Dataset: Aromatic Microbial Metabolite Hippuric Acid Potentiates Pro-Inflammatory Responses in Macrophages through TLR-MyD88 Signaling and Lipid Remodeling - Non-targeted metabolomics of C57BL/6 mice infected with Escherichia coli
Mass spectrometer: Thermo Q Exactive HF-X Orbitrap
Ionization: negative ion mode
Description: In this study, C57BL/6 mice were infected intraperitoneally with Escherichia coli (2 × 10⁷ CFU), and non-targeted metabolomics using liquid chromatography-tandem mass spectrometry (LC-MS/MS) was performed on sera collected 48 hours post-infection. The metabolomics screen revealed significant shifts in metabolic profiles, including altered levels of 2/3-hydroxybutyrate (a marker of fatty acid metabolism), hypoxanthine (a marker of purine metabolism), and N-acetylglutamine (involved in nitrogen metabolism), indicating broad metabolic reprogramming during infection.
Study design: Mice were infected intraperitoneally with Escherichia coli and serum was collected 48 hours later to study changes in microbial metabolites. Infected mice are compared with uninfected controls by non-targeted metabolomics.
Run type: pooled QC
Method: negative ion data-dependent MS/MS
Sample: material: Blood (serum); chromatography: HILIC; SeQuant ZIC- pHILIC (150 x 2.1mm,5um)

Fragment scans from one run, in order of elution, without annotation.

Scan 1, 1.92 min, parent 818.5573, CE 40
* Peak: 756.559 / 43
* Peak: 741.535 / 49
* Peak: 739.584 / 30
* Peak: 698.489 / 102
* Peak: 697.484 / 171
* Peak: 569.137 / 29
* Peak: 559.150 / 36
* Peak: 443.256 / 31
* Peak: 419.255 / 147
* Peak: 391.225 / 37
* Peak: 304.272 / 32
* Peak: 304.239 / 44
* Peak: 293.249 / 60
* Peak: 279.268 / 55
* Peak: 279.233 / 999
* Peak: 255.233 / 904
* Peak: 221.153 / 31
* Peak: 182.059 / 31
* Peak: 179.012 / 51
* Peak: 163.017 / 40
* Peak: 152.996 / 88
* Peak: 125.001 / 361
* Peak: 78.959 / 720
* Peak: 71.014 / 66

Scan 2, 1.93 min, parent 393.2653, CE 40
* Peak: 393.265 / 999
* Peak: 304.264 / 14
* Peak: 229.927 / 12
* Peak: 211.170 / 83
* Peak: 207.033 / 8
* Peak: 152.996 / 28
* Peak: 78.959 / 122

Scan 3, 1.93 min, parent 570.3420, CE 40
* Peak: 460.314 / 184
* Peak: 449.268 / 195
* Peak: 423.251 / 559
* Peak: 353.120 / 161
* Peak: 318.660 / 163
* Peak: 269.251 / 812
* Peak: 152.996 / 431
* Peak: 125.001 / 352
* Peak: 93.037 / 143
* Peak: 86.092 / 135
* Peak: 78.959 / 999

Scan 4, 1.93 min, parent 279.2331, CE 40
* Peak: 279.233 / 999
* Peak: 69.807 / 11

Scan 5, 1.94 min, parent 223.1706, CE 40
* Peak: 223.171 / 624
* Peak: 206.997 / 301
* Peak: 179.144 / 44
* Peak: 149.009 / 787
* Peak: 93.001 / 169
* Peak: 74.991 / 999
* Peak: 59.967 / 49
* Peak: 59.014 / 39

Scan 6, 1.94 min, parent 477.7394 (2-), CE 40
* Peak: 908.267 / 65
* Peak: 835.980 / 60
* Peak: 477.740 / 594
* Peak: 352.506 / 68
* Peak: 348.886 / 69
* Peak: 340.188 / 109
* Peak: 323.161 / 76
* Peak: 319.153 / 179
* Peak: 297.280 / 100
* Peak: 281.249 / 999
* Peak: 280.237 / 736
* Peak: 279.233 / 226
* Peak: 269.249 / 216
* Peak: 253.217 / 65
* Peak: 243.171 / 72
* Peak: 209.094 / 143
* Peak: 199.182 / 69
* Peak: 196.038 / 167
* Peak: 170.057 / 185
* Peak: 169.099 / 314
* Peak: 153.030 / 102
* Peak: 152.996 / 180
* Peak: 130.087 / 386
* Peak: 127.051 / 261
* Peak: 116.050 / 99
* Peak: 109.041 / 87
* Peak: 96.009 / 82
* Peak: 78.959 / 392

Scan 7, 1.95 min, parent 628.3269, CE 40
* Peak: 481.234 / 556
* Peak: 406.232 / 182
* Peak: 331.727 / 187
* Peak: 229.177 / 207
* Peak: 169.870 / 179
* Peak: 152.996 / 742
* Peak: 78.959 / 999
* Peak: 67.077 / 190
* Peak: 55.952 / 168

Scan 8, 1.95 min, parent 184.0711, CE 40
* Peak: 184.071 / 814
* Peak: 140.081 / 999
* Peak: 138.066 / 31
* Peak: 83.060 / 43

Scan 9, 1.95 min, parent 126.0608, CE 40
* Peak: 126.061 / 999
* Peak: 105.853 / 44
* Peak: 82.071 / 69

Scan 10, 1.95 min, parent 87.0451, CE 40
* Peak: 87.045 / 999
* Peak: 78.959 / 53

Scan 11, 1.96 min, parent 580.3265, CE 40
* Peak: 481.297 / 149
* Peak: 460.264 / 180
* Peak: 459.253 / 218
* Peak: 433.235 / 695
* Peak: 304.261 / 282
* Peak: 279.233 / 999
* Peak: 196.839 / 136
* Peak: 152.996 / 623
* Peak: 78.959 / 757

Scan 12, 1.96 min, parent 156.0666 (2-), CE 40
* Peak: 231.311 / 26
* Peak: 156.067 / 999
* Peak: 121.015 / 25
* Peak: 115.436 / 21
* Peak: 112.077 / 287
* Peak: 110.061 / 64
* Peak: 96.045 / 66
* Peak: 81.875 / 22
* Peak: 74.025 / 578
* Peak: 57.068 / 21

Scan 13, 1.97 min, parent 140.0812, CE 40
* Peak: 140.081 / 999
* Peak: 110.045 / 220
* Peak: 103.122 / 250
* Peak: 96.960 / 203
* Peak: 80.050 / 261

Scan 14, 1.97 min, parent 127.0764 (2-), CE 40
* Peak: 137.208 / 617
* Peak: 127.077 / 999
* Peak: 56.706 / 569
* Peak: 50.564 / 628

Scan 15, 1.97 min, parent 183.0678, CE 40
* Peak: 183.067 / 715
* Peak: 168.999 / 33
* Peak: 165.003 / 36
* Peak: 152.968 / 86
* Peak: 150.989 / 456
* Peak: 140.081 / 69
* Peak: 139.113 / 23
* Peak: 139.077 / 999
* Peak: 137.062 / 24
* Peak: 116.991 / 21
* Peak: 96.960 / 292

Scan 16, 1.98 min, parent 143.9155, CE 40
* Peak: 143.915 / 29
* Peak: 99.926 / 999
* Peak: 74.025 / 59

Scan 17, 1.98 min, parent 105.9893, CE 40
* Peak: 105.989 / 78
* Peak: 78.959 / 271
* Peak: 59.996 / 999

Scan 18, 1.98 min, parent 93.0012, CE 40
* Peak: 93.001 / 384
* Peak: 76.988 / 805
* Peak: 74.991 / 999
* Peak: 65.039 / 684

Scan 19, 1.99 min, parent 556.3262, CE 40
* Peak: 435.255 / 175
* Peak: 409.237 / 504
* Peak: 304.274 / 147
* Peak: 304.239 / 140
* Peak: 255.234 / 999
* Peak: 238.983 / 107
* Peak: 227.273 / 197
* Peak: 227.251 / 197
* Peak: 214.987 / 124
* Peak: 180.020 / 206
* Peak: 152.996 / 767
* Peak: 125.001 / 207
* Peak: 78.959 / 839

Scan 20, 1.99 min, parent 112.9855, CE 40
* Peak: 78.001 / 62
* Peak: 77.357 / 60
* Peak: 68.996 / 999
* Peak: 63.682 / 61

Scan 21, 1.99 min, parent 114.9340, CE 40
* Peak: 114.934 / 999
* Peak: 97.931 / 279
* Peak: 71.051 / 21

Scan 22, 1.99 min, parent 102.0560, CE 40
* Peak: 102.056 / 999
* Peak: 73.029 / 605
* Peak: 64.969 / 139

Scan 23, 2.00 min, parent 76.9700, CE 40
* Peak: 76.970 / 999
* Peak: 59.985 / 19
* Peak: 59.967 / 24

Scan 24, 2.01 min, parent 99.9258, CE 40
* Peak: 99.926 / 999
* Peak: 89.590 / 16
* Peak: 78.048 / 18
* Peak: 72.947 / 17
* Peak: 59.119 / 18
* Peak: 57.238 / 18

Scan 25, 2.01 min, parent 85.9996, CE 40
* Peak: 86.000 / 999
* Peak: 78.458 / 32
* Peak: 78.054 / 35
* Peak: 73.370 / 29

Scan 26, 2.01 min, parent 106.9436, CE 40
* Peak: 99.926 / 635
* Peak: 90.036 / 716
* Peak: 74.990 / 999

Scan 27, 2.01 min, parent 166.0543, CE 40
* Peak: 152.968 / 22
* Peak: 151.007 / 378
* Peak: 150.989 / 73
* Peak: 149.009 / 378
* Peak: 123.056 / 25
* Peak: 93.002 / 29
* Peak: 83.014 / 24
* Peak: 80.965 / 51
* Peak: 80.957 / 129
* Peak: 79.957 / 921
* Peak: 78.959 / 73
* Peak: 74.991 / 89
* Peak: 68.996 / 999

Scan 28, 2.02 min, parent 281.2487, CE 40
* Peak: 281.249 / 999
* Peak: 70.316 / 11

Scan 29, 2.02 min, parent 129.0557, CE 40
* Peak: 72.784 / 886
* Peak: 69.755 / 856
* Peak: 66.761 / 999
* Peak: 60.537 / 864

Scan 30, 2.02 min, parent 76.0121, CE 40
* Peak: 76.012 / 999
* Peak: 64.506 / 137
* Peak: 61.032 / 119
* Peak: 60.967 / 199
* Peak: 58.637 / 147
